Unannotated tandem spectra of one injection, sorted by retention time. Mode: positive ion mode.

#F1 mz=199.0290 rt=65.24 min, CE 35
strong (>30%): 157.9787 97.0588 82.9986
medium (5-30%): 95.0953 107.0655 69.0317 93.0283 80.9672 120.9986 114.0528 111.0680 100.0149 71.9607 128.1126 125.0936 78.9786 66.9443 181.0443 180.1047 139.1423 86.0603 163.1657 97.9775 84.0432 71.0905 85.0510 142.1180 156.1347 135.1106 108.9911
weak (<5%): 95.9823 107.9808 122.0362 171.1806 124.0889 178.1751

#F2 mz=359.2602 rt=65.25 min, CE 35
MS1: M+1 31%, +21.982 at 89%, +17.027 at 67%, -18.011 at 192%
strong (>30%): 341.3224
medium (5-30%): 323.2484 251.2351 318.1947
weak (<5%): 201.9884 285.2228 265.2904 314.9454 274.9865 313.2550 297.2832 291.0010 294.9031 276.1419 330.6863 317.3948

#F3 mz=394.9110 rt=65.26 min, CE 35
strong (>30%): 377.3441
medium (5-30%): 337.0966 385.4491 359.2047 335.1230
weak (<5%): 349.2974 366.9061 375.6817 363.2726 341.3799 326.0577 138.8503 264.0387 213.1439 348.1913 300.3461 332.2455

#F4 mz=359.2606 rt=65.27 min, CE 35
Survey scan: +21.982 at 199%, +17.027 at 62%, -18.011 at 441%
strong (>30%): 341.3157
medium (5-30%): 323.2419
weak (<5%): 318.0014 265.1053 251.1352 305.3285 177.0056 255.1235

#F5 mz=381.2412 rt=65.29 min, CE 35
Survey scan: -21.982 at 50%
strong (>30%): 363.3681
medium (5-30%): 339.8812 323.1991
weak (<5%): 302.1887 369.2351 321.1440 352.4280 311.1209 259.1499 293.2857 255.1939 344.6853 199.2315 305.2427 337.3688 361.0945 307.1192 309.2248

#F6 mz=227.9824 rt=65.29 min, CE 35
strong (>30%): 186.9175
weak (<5%): 210.1744 168.1599 158.1027 209.1638 156.9274 156.1224 172.1652

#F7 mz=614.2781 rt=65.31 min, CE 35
strong (>30%): 533.6778 596.3929 595.4067 534.6442 604.9950 318.2668 593.8195
medium (5-30%): 268.7083 309.3613 339.9666 511.2707 431.6772 581.4326 572.8784 467.7919 480.2611 360.0585 484.1233 552.1663 558.4726 542.4654 540.1928 398.3306 509.5047 568.2551 584.0130 589.6188 345.3033 473.0742 567.5093 333.3058 367.3076 500.3759

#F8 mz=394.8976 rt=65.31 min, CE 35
strong (>30%): 377.4081
weak (<5%): 337.2305 358.7348 350.8411 349.4186 307.3515 347.2589 367.3066

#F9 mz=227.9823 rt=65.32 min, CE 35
strong (>30%): 186.8836
medium (5-30%): 209.9534
weak (<5%): 211.0943 182.1160 209.1647

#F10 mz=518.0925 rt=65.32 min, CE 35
strong (>30%): 500.4922 499.5726 475.5294 477.0050 441.6970 497.1877
medium (5-30%): 449.4875 283.2116 491.2861 474.0735 472.3594 306.3509 493.4565 420.9156 454.2811 245.2632 393.1754 443.3744 515.6226 487.2302 509.2332 394.2912 439.6938 411.4210 410.7897 461.9508 494.0894 484.9098 486.5140 495.7990 263.2224 307.9620
weak (<5%): 515.0047 219.1745 470.2283 457.7877

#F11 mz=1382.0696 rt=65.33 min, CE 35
strong (>30%): 1243.0686 1363.9292
medium (5-30%): 1256.7380 1356.4066

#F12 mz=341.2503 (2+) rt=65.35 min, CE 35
strong (>30%): 323.2618
medium (5-30%): 247.2133
weak (<5%): 135.0999 108.9881 121.0087 147.0123

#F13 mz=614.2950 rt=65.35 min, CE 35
strong (>30%): 595.7784 596.5927
medium (5-30%): 534.4713 533.1660 464.2886 554.3742 599.2841 335.3810 533.7758 461.4466 593.6672 568.2906 555.5524 341.4203 604.9659 509.6998 331.2274 527.3278 540.4071 588.7956 369.0582 259.1730 542.4832
weak (<5%): 192.9627 374.1150 323.0740 576.8090 358.9335 586.1002 345.2344 474.1891 582.2775 440.8806 384.1844 357.3216 511.5219

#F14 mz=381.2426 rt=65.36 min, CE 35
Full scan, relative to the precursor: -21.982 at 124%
strong (>30%): 363.3445
medium (5-30%): 321.1670 339.9427
weak (<5%): 323.2171 335.3653 371.8237 209.1267 265.1124 254.2972 206.8407 293.0775 354.6833 294.9539 275.0001

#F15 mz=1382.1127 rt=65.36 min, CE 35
strong (>30%): 1361.0703
medium (5-30%): 1354.4885 1345.7256

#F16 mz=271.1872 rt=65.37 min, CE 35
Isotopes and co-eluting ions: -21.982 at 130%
strong (>30%): 253.2155
medium (5-30%): 230.0330 211.1493
weak (<5%): 262.2998 171.2065 111.1396 254.1785 183.0683 76.9148 157.0977 175.0123 193.1446 251.0802 225.2708 197.0787 147.0892 235.0929 229.0924

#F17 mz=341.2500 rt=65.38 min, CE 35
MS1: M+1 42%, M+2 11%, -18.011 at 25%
strong (>30%): 323.2233
medium (5-30%): 247.3134
weak (<5%): 135.0907 121.0708 305.2854 108.9886 149.1863

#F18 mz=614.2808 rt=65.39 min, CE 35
strong (>30%): 596.4755 595.6985 581.8922
medium (5-30%): 567.7270 500.5578 176.8446 569.9341 568.7275 579.3810 612.2416 610.5947 360.8608 511.2919 600.3951 590.3828 534.6467 483.4135 553.0558 571.6263 265.3055 463.0209 565.2885 329.8261 570.6797 410.2682 397.1636 533.3525 270.2010 588.8456 554.4984 383.3190 577.7259 445.9096 434.5258 469.2387 555.5640

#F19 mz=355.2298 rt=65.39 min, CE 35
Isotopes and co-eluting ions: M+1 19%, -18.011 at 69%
strong (>30%): 337.3022 313.8184
medium (5-30%): 326.4056 267.0830 319.2036 331.6652
weak (<5%): 327.2459 243.1536 261.2830 338.1735

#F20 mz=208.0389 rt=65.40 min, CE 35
strong (>30%): 166.9925
medium (5-30%): 184.9379 152.0372 151.1207 138.1680 133.0576
weak (<5%): 190.0138 180.0984 136.9614 146.8542 191.7989

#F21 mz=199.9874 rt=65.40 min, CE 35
strong (>30%): 158.9413
weak (<5%): 98.0707 181.9943 181.1171

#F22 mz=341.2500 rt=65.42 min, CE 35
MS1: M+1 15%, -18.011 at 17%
strong (>30%): 323.2639
weak (<5%): 135.1404 247.2831 305.2689 121.0478 161.0605 299.1982 109.0486 172.9297 231.1891 137.1078

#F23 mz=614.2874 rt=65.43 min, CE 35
strong (>30%): 595.4153 596.3088 533.5510 567.9442 516.8843 579.9960 610.8849 575.1442
medium (5-30%): 597.4578 564.0680 571.0514 549.3646 293.1486 554.9282 518.1207 345.3673 376.0450 368.3271 544.9063 570.1481 573.0455 344.1697 472.4807 243.0301 568.5601 587.0358 333.1325 593.0717 422.7046 396.0515 576.7137 290.7630 334.0144 486.2127 553.3320 325.1492

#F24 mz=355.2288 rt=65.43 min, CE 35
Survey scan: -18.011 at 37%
strong (>30%): 337.2821
medium (5-30%): 313.9987 326.3322 313.3486
weak (<5%): 319.2292 327.3766 261.1542 188.9193 243.1940 267.0171 332.0876

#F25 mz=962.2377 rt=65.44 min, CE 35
strong (>30%): 657.6506 897.8502 941.6521 945.0234 944.3196 905.8325
medium (5-30%): 870.2445 862.1369 907.8204 571.5784 690.4500 902.5536 890.3812 865.7252

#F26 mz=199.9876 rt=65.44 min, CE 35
strong (>30%): 158.9113
weak (<5%): 98.0322 97.0092 84.0750

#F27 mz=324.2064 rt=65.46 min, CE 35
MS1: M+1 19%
strong (>30%): 268.1448
weak (<5%): 212.1260

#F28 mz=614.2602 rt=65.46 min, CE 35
strong (>30%): 596.2982 552.9931 597.2291 567.6536
medium (5-30%): 463.2267 587.9265 595.4811 551.9868 367.4401 374.0159 604.5999 572.1559 538.1320 288.7414 533.5096 426.7925 611.2600 432.1187 195.1905 565.8845 425.4768 480.4727 439.3528 526.7920 578.4113 564.0309 395.3588 517.0908 543.7146 571.4050 586.3447 588.9841 534.6830 408.9725 411.7158 525.4522

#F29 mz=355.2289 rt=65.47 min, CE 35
strong (>30%): 336.7371 313.8451 326.3748
medium (5-30%): 331.7003 243.1961 267.0056 319.3657 330.8776 261.3261
weak (<5%): 309.2357 157.0825 297.1114 225.0942 205.2166 281.2319 184.9977 293.3548 130.9196 345.6566 231.2438 253.2941 279.2109 339.1412 233.0485 240.9627 229.2146 217.2100 121.0054 189.2117 346.7309 119.0234 273.3074 298.3174 176.8762 317.1339 135.0482

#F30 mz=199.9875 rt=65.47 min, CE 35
strong (>30%): 158.8669
weak (<5%): 83.0083 98.0257

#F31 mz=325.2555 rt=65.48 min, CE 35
strong (>30%): 269.1778 268.0743
medium (5-30%): 307.1315
weak (<5%): 247.2010 213.1962 212.1446 211.1988

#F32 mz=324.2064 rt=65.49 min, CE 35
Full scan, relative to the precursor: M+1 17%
strong (>30%): 268.1555
weak (<5%): 212.1296

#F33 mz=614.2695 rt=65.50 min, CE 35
strong (>30%): 595.6533 568.4166 596.6613
medium (5-30%): 572.9818 600.8820 533.5438 605.7148 345.2405 530.6852 283.7252 605.0089 383.6876 396.8022 603.9001 518.0526 393.1111 407.5021 558.7665 327.0696 551.6107 395.4214 252.9422 597.2913 381.2520 389.2098 550.2570 430.3958 424.1080 254.7806 445.0330 237.0040 487.1935 542.2595 539.6981 578.1780 465.0956

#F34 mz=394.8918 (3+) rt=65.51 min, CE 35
strong (>30%): 377.3133
medium (5-30%): 376.2740
weak (<5%): 335.3535 349.2714 307.5016 371.8969 386.4533 336.8238 377.9789 223.2632 385.5105 347.9948 358.8084 195.1714

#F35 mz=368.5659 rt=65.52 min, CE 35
strong (>30%): 350.2167 351.2801 327.1545
medium (5-30%): 323.3027 332.9544 322.1044 239.2411 309.2647 278.7359 314.3079 170.9287 337.1238 359.1574 280.0484 233.1800 234.8897 308.2109 347.7295 237.0805
weak (<5%): 312.1549 342.1828 311.2199 329.9315 338.7282 267.0088 130.8957 277.2094 175.1551 198.9707 274.9309 237.8914 348.6900 269.2897 217.1823 312.8578 223.9147

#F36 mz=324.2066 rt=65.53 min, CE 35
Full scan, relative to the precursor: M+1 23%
strong (>30%): 268.1532
weak (<5%): 212.0689

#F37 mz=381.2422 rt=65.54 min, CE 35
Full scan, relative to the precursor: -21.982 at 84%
strong (>30%): 363.3009
medium (5-30%): 362.3970 321.2916 322.3226 323.2497 281.2238
weak (<5%): 317.1036 208.8557 251.2323 340.0795 293.2470 352.8015 319.3835 267.0857 282.2903

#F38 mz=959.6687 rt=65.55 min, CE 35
strong (>30%): 942.0896 849.6028 502.5081 796.9499
medium (5-30%): 743.1895 907.0637 706.7063 924.6026 862.6469 589.4574 745.1762 912.8436 956.8238 782.3012 938.3295 915.4493 942.8376

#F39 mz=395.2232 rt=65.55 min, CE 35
strong (>30%): 377.3471
medium (5-30%): 337.2060
weak (<5%): 349.1509 297.2774 335.3064 209.0478 330.2310

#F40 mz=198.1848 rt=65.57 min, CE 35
strong (>30%): 82.9654 96.9797 121.0511 107.0324 94.9954 80.9899 68.9458 114.0829 99.8511 156.9931 111.0337
medium (5-30%): 92.9269 128.1189 86.0649 180.1535 78.9943 67.0117 156.1063 71.9659 125.0541 109.1351 135.0292 163.2021 181.0587 70.8936 142.1720 123.1454 95.9287 139.1817 84.9394
weak (<5%): 155.1894 110.0429 176.9780 98.0058 90.9516 60.0496

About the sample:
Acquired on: LTQ-FT (Thermo Fisher Scientific)
Sample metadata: a blank or control run
Title: LC-MS analysis of parsley
